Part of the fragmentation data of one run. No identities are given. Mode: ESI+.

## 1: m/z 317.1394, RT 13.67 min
| m/z | rel. int. |
|---|---|
| 317.1389 | 100 |
| 309.0649 | 8 |
| 300.2267 | 2 |
| 299.1142 | 1 |
| 286.1204 | 2 |
| 285.9754 | 2 |
| 285.7911 | 3 |
| 285.2820 | 5 |
| 285.1563 | 6 |
| 285.0761 | 5 |
| 285.0231 | 4 |
| 284.9694 | 2 |
| 284.9251 | 3 |
| 258.2051 | 2 |
| 255.1744 | 12 |
| 253.0311 | 1 |
| 229.0204 | 1 |
| 226.0142 | 3 |
| 223.0603 | 1 |
| 123.1159 | 5 |
| 61.0382 | 3 |

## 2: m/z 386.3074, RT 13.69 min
| m/z | rel. int. |
|---|---|
| 355.0585 | 3 |
| 337.9100 | 5 |
| 323.1891 | 2 |
| 322.2179 | 3 |
| 319.1592 | 2 |
| 314.9526 | 3 |
| 304.9448 | 2 |
| 296.2005 | 3 |
| 295.1967 | 39 |
| 293.1775 | 9 |
| 292.8290 | 2 |
| 283.2622 | 5 |
| 264.0168 | 3 |
| 247.1747 | 3 |
| 191.1434 | 100 |
| 153.0963 | 3 |
| 151.1100 | 2 |
| 135.0821 | 15 |
| 87.0965 | 2 |
| 86.0971 | 10 |
| 67.0510 | 2 |

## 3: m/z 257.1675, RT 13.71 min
| m/z | rel. int. |
|---|---|
| 238.9868 | 44 |
| 238.9518 | 24 |
| 206.9462 | 25 |
| 196.9789 | 86 |
| 192.9093 | 59 |
| 179.1465 | 100 |
| 174.9978 | 62 |
| 169.0820 | 43 |
| 153.0924 | 28 |
| 149.1126 | 30 |
| 126.0644 | 73 |
| 117.0907 | 25 |
| 109.0987 | 53 |
| 109.0648 | 89 |
| 102.0889 | 47 |
| 97.9930 | 81 |
| 88.9773 | 38 |
| 82.9447 | 30 |
| 81.0325 | 34 |
| 73.0620 | 33 |
| 71.0659 | 50 |
| 57.0712 | 46 |

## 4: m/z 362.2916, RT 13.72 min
| m/z | rel. int. |
|---|---|
| 362.2913 | 100 |
| 344.2786 | 6 |
| 326.2697 | 3 |
| 318.2844 | 4 |
| 301.2757 | 1 |
| 300.2728 | 9 |
| 283.2644 | 4 |
| 282.3193 | 1 |
| 282.2623 | 48 |
| 274.2738 | 4 |
| 257.2625 | 1 |
| 256.2653 | 11 |
| 252.9542 | 1 |
| 248.9272 | 1 |
| 239.1491 | 1 |
| 191.1840 | 1 |
| 188.0182 | 2 |
| 159.0479 | 1 |
| 102.0900 | 2 |
| 88.0759 | 1 |
| 58.9596 | 1 |
| 57.0691 | 4 |

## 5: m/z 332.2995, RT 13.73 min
| m/z | rel. int. |
|---|---|
| 332.2976 | 100 |
| 314.8915 | 2 |
| 314.2912 | 4 |
| 300.2693 | 2 |
| 300.1165 | 2 |
| 284.1704 | 3 |
| 282.2627 | 90 |
| 282.1094 | 2 |
| 274.2729 | 3 |
| 268.0969 | 2 |
| 256.2651 | 15 |
| 193.0530 | 3 |
| 114.0736 | 3 |
| 85.1041 | 7 |

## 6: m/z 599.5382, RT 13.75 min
| m/z | rel. int. |
|---|---|
| 581.5273 | 6 |
| 538.1564 | 3 |
| 469.2346 | 2 |
| 326.2815 | 11 |
| 300.2719 | 11 |
| 283.2653 | 6 |
| 282.2616 | 100 |
| 281.2646 | 6 |
| 135.0775 | 2 |
| 57.0704 | 2 |

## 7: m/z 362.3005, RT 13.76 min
| m/z | rel. int. |
|---|---|
| 357.0514 | 2 |
| 344.2965 | 52 |
| 342.2606 | 3 |
| 329.1013 | 5 |
| 326.2899 | 20 |
| 326.2672 | 7 |
| 318.3003 | 23 |
| 300.2757 | 54 |
| 294.8809 | 4 |
| 282.2604 | 49 |
| 274.2732 | 7 |
| 270.0135 | 6 |
| 264.8997 | 4 |
| 257.2708 | 5 |
| 256.2646 | 100 |
| 256.2311 | 6 |
| 224.9142 | 4 |
| 176.0901 | 5 |
| 114.0722 | 9 |
| 102.0928 | 7 |
| 88.0783 | 8 |
| 70.0637 | 11 |

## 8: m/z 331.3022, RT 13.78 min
| m/z | rel. int. |
|---|---|
| 331.3022 | 100 |
| 324.8170 | 2 |
| 315.3590 | 5 |
| 313.0168 | 1 |
| 312.9704 | 5 |
| 312.9314 | 4 |
| 312.9062 | 2 |
| 300.1945 | 1 |
| 299.8920 | 5 |
| 299.3247 | 3 |
| 299.1181 | 15 |
| 298.9399 | 1 |
| 298.9079 | 3 |
| 296.2318 | 5 |
| 295.2240 | 4 |
| 293.1699 | 3 |
| 282.0115 | 1 |
| 267.0909 | 4 |

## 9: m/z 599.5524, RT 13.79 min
| m/z | rel. int. |
|---|---|
| 599.5562 | 73 |
| 532.8692 | 4 |
| 479.2456 | 4 |
| 421.0138 | 3 |
| 392.8198 | 5 |
| 327.2825 | 3 |
| 326.2866 | 74 |
| 325.2924 | 6 |
| 319.1156 | 6 |
| 307.1460 | 7 |
| 300.2940 | 9 |
| 283.9974 | 4 |
| 282.9141 | 3 |
| 282.2615 | 100 |
| 281.2652 | 22 |
| 201.0754 | 7 |
| 177.1147 | 3 |
| 133.0865 | 3 |
| 114.0710 | 4 |
| 104.1080 | 5 |
| 80.9498 | 3 |
| 67.0150 | 5 |

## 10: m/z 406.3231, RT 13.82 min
| m/z | rel. int. |
|---|---|
| 388.3797 | 5 |
| 388.3077 | 55 |
| 370.2867 | 7 |
| 362.3242 | 12 |
| 356.2975 | 9 |
| 344.2974 | 93 |
| 343.2996 | 7 |
| 338.8771 | 7 |
| 326.2879 | 25 |
| 326.2628 | 12 |
| 315.0506 | 8 |
| 313.0626 | 9 |
| 301.2944 | 7 |
| 300.2907 | 100 |
| 282.2605 | 5 |
| 257.2630 | 7 |
| 256.2641 | 82 |
| 174.1279 | 9 |
| 146.1198 | 7 |
| 132.1021 | 14 |
| 89.0574 | 7 |
| 88.0768 | 6 |

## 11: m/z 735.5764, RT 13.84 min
| m/z | rel. int. |
|---|---|
| 735.5769 | 15 |
| 693.3851 | 2 |
| 185.0778 | 18 |
| 184.0742 | 100 |
| 125.0591 | 3 |
| 99.0420 | 2 |
| 89.0628 | 3 |
| 87.1008 | 3 |
| 81.0316 | 2 |
| 73.0277 | 3 |

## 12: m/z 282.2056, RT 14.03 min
| m/z | rel. int. |
|---|---|
| 282.2056 | 100 |
| 265.1607 | 10 |
| 250.9507 | 8 |
| 236.1264 | 12 |
| 236.0707 | 20 |
| 235.9640 | 14 |
| 235.1129 | 13 |
| 232.0111 | 9 |
| 231.9588 | 14 |
| 226.1401 | 4 |
| 217.9426 | 8 |
| 216.9766 | 1 |
| 216.9363 | 28 |
| 216.9155 | 27 |
| 209.0831 | 20 |
| 208.9381 | 17 |
| 193.8161 | 1 |
| 170.1622 | 3 |
| 170.1207 | 31 |
| 95.0844 | 14 |

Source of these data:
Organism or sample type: Mus musculus
Acquired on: 6545 Q-TOF LC/MS
Preparation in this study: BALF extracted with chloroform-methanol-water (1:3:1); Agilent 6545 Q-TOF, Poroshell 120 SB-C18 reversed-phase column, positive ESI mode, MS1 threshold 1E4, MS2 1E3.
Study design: Bronchoalveolar lavage fluid from mice with or without induced acute respiratory distress syndrome (ARDS) was profiled by untargeted LC-MS/MS. ARDS mice received sham, LPS, or engineered extracellular vesicles (IL4 or IL10) treatments, compared with healthy controls.
Latitude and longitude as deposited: 40.00 N, 83.02 W
Material: bronchoalveolar lavage fluid
Extract: chloroform-methanol-water (1:3:1)
Treatment: ARDS, sham treatment
Health: ARDS
Title: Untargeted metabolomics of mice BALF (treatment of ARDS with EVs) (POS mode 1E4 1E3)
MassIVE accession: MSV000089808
